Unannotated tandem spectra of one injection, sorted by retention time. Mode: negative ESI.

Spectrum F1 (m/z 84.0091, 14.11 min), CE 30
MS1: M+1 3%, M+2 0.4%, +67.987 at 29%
52.158 ... 6562; 58.397 ... 5596; 70.493 ... 10000; 81.617 ... 5288

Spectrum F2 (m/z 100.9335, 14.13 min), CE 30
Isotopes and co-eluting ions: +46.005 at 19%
52.133 ... 7026; 67.303 ... 7275; 89.955 ... 10000; 95.174 ... 7090

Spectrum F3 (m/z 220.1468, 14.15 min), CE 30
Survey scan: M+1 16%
84.991 ... 145; 205.123 ... 396; 220.147 ... 10000

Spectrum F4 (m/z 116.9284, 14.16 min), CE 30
55.789 ... 9048; 57.906 ... 9048; 59.576 ... 10000; 91.387 ... 9868

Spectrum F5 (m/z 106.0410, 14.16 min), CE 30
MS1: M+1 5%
50.170 ... 2700; 55.563 ... 2922; 58.764 ... 3213; 60.877 ... 3044; 83.706 ... 3640; 97.201 ... 2791; 97.436 ... 8242; 97.443 ... 10000; 100.834 ... 2820; 103.272 ... 2712

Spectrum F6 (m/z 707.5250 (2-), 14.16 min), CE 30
471.347 ... 10000; 471.848 ... 200; 472.351 ... 2109; 473.354 ... 189; 707.527 ... 136

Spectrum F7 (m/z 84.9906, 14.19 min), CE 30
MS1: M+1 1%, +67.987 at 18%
74.881 ... 10000

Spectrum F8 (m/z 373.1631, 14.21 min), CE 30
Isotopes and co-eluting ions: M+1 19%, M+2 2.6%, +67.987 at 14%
120.022 ... 208; 121.029 ... 10000; 122.033 ... 329; 134.037 ... 138; 305.176 ... 8511; 306.179 ... 500; 373.163 ... 3145

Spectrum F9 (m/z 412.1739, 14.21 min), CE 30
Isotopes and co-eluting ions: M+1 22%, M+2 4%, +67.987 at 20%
58.914 ... 402; 121.029 ... 2434; 305.175 ... 2322; 345.168 ... 8389; 363.179 ... 709; 389.158 ... 10000; 390.160 ... 722; 393.121 ... 591

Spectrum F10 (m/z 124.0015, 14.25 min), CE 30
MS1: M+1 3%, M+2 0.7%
64.439 ... 5298; 70.275 ... 10000; 74.274 ... 4985; 79.526 ... 5908; 89.214 ... 5293; 97.439 ... 7808; 101.597 ... 5293

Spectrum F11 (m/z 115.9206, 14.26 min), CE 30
65.520 ... 8193; 65.635 ... 8979; 68.174 ... 9390; 75.538 ... 9292; 102.982 ... 10000

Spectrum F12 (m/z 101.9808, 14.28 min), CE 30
51.261 ... 8657; 86.764 ... 10000

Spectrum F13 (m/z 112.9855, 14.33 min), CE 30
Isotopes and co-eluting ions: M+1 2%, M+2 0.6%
78.729 ... 10000; 90.026 ... 8276; 92.690 ... 7769

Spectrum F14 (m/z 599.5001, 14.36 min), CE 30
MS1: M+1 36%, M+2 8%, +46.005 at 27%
52.907 ... 139; 61.988 ... 10000; 63.172 ... 136; 67.787 ... 314; 67.792 ... 1063; 67.796 ... 177; 76.927 ... 136; 94.187 ... 134; 97.437 ... 537; 97.444 ... 200; 104.479 ... 126; 104.566 ... 155; 105.338 ... 134; 135.678 ... 154; 151.636 ... 135; 154.592 ... 146; 279.370 ... 155

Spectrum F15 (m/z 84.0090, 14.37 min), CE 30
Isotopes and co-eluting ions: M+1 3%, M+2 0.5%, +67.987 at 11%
55.033 ... 5054; 59.341 ... 4260; 70.492 ... 6724; 75.647 ... 4031; 81.427 ... 4463; 84.009 ... 10000

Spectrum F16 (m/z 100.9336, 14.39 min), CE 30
66.265 ... 10000; 68.038 ... 8823; 80.066 ... 9507; 80.148 ... 8760

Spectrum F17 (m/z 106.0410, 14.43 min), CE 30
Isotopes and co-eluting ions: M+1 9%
51.465 ... 4983; 59.423 ... 4932; 69.887 ... 10000; 81.008 ... 4712; 97.440 ... 7686; 99.416 ... 4841; 101.534 ... 4392

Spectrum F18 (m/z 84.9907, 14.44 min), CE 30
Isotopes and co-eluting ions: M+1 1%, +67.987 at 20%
55.134 ... 9326; 62.543 ... 10000; 62.556 ... 9907; 63.787 ... 9458; 65.924 ... 8042; 74.177 ... 7622; 78.341 ... 8232

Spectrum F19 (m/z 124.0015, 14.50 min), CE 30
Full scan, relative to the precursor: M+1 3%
58.173 ... 8486; 74.904 ... 8237; 97.438 ... 10000; 118.819 ... 7046

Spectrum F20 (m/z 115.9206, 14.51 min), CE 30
60.942 ... 9780; 73.381 ... 8755; 93.422 ... 8345; 97.439 ... 10000

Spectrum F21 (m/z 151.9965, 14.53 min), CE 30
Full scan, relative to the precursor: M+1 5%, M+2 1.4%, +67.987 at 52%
53.562 ... 5308; 66.283 ... 5093; 70.268 ... 8027; 73.310 ... 5063; 77.144 ... 5308; 84.991 ... 10000; 121.944 ... 6401

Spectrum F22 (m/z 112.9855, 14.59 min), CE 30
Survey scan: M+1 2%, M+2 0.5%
57.225 ... 2349; 63.168 ... 2034; 64.177 ... 2036; 65.776 ... 1556; 68.441 ... 10000; 80.539 ... 1782; 85.577 ... 1803; 90.744 ... 1787; 97.439 ... 5225

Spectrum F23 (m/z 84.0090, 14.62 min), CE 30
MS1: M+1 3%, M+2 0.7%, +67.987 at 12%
84.009 ... 10000

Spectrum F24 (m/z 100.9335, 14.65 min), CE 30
52.816 ... 7720; 56.881 ... 8208; 59.083 ... 10000; 84.015 ... 7373; 89.144 ... 8618

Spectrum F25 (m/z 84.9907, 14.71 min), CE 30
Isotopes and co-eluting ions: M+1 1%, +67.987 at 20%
53.430 ... 7646; 70.453 ... 10000; 82.920 ... 8345; 82.925 ... 8159

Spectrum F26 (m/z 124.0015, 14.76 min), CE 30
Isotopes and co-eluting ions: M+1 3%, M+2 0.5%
54.150 ... 10000; 55.269 ... 7993; 74.846 ... 7886; 89.212 ... 9014; 95.077 ... 8950; 95.514 ... 8218; 99.021 ... 8018; 102.261 ... 9644

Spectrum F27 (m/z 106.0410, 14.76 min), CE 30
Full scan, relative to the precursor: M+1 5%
62.339 ... 7959; 69.084 ... 7676; 70.622 ... 10000; 76.921 ... 8721; 90.894 ... 7915

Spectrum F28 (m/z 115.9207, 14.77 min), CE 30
59.898 ... 7026; 67.875 ... 8120; 71.844 ... 10000; 75.416 ... 7920; 89.387 ... 7559; 100.261 ... 8252; 108.670 ... 7495

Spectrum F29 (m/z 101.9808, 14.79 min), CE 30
97.440 ... 10000

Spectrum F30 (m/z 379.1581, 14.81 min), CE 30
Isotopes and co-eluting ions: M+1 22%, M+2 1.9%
70.005 ... 544; 99.926 ... 5542; 100.934 ... 620; 107.135 ... 274; 114.129 ... 274; 115.921 ... 2354; 116.928 ... 6973; 277.814 ... 318; 379.158 ... 10000

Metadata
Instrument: Thermo Scientific Q Exactive Plus
MassIVE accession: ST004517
